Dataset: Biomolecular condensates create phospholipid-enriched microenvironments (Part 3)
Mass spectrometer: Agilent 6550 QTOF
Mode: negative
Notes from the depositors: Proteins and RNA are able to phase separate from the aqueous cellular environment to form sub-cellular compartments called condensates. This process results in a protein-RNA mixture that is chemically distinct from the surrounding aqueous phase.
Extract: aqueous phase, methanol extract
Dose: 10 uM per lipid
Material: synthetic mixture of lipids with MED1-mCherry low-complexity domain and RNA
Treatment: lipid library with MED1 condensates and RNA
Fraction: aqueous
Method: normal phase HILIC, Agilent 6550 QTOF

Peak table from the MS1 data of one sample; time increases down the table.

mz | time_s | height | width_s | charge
337.051 | 1103 | 5.2e3 | 27 | -
101.061 | 1104 | 1.2e4 | 120 | -
157.124 | 1104 | 9.2e3 | 117 | -
308.998 | 1104 | 6.8e3 | 19 | -
182.984 | 1105 | 6.4e3 | 15 | -
142.996 | 1106 | 1.0e4 | 28 | -
171.139 | 1106 | 8.6e3 | 52 | -
120.960 | 1107 | 6.6e3 | 32 | -
213.186 | 1107 | 5.5e3 | 15 | -
157.001 | 1109 | 2.0e4 | 144 | -
408.992 | 1109 | 6.0e3 | 26 | -
294.982 | 1111 | 9.2e3 | 119 | -
327.947 | 1111 | 7.4e3 | 19 | -
313.931 | 1112 | 2.5e4 | 22 | -
167.019 | 1113 | 1.2e4 | 88 | -
143.108 | 1113 | 9.2e3 | 117 | -
391.908 | 1113 | 8.1e3 | 16 | -
169.964 | 1113 | 6.0e3 | 12 | -
183.003 | 1113 | 5.7e3 | 11 | -
72.993 | 1113 | 5.6e3 | 21 | -
162.983 | 1113 | 1.7e4 | 131 | -
241.217 | 1113 | 8.0e3 | 52 | -
225.019 | 1113 | 6.7e3 | 16 | -
249.972 | 1113 | 5.7e3 | 20 | -
175.955 | 1113 | 5.0e3 | 6 | -
68.995 | 1114 | 2.6e4 | 144 | -
118.993 | 1114 | 9.7e3 | 52 | -
308.998 | 1114 | 7.5e3 | 18 | -
300.927 | 1114 | 6.5e3 | 18 | -
199.008 | 1114 | 5.7e3 | 22 | -
117.020 | 1116 | 2.5e4 | 29 | -
235.953 | 1116 | 1.9e4 | 25 | -
130.945 | 1116 | 1.4e4 | 61 | -
109.997 | 1116 | 1.4e4 | 125 | -
315.930 | 1116 | 9.6e3 | 32 | -
354.944 | 1116 | 6.4e3 | 18 | -
287.912 | 1116 | 5.7e3 | 7 | -
609.952 | 1116 | 5.2e3 | 10 | -
370.869 | 1116 | 2.5e4 | 43 | -
244.985 | 1116 | 2.2e4 | 145 | -
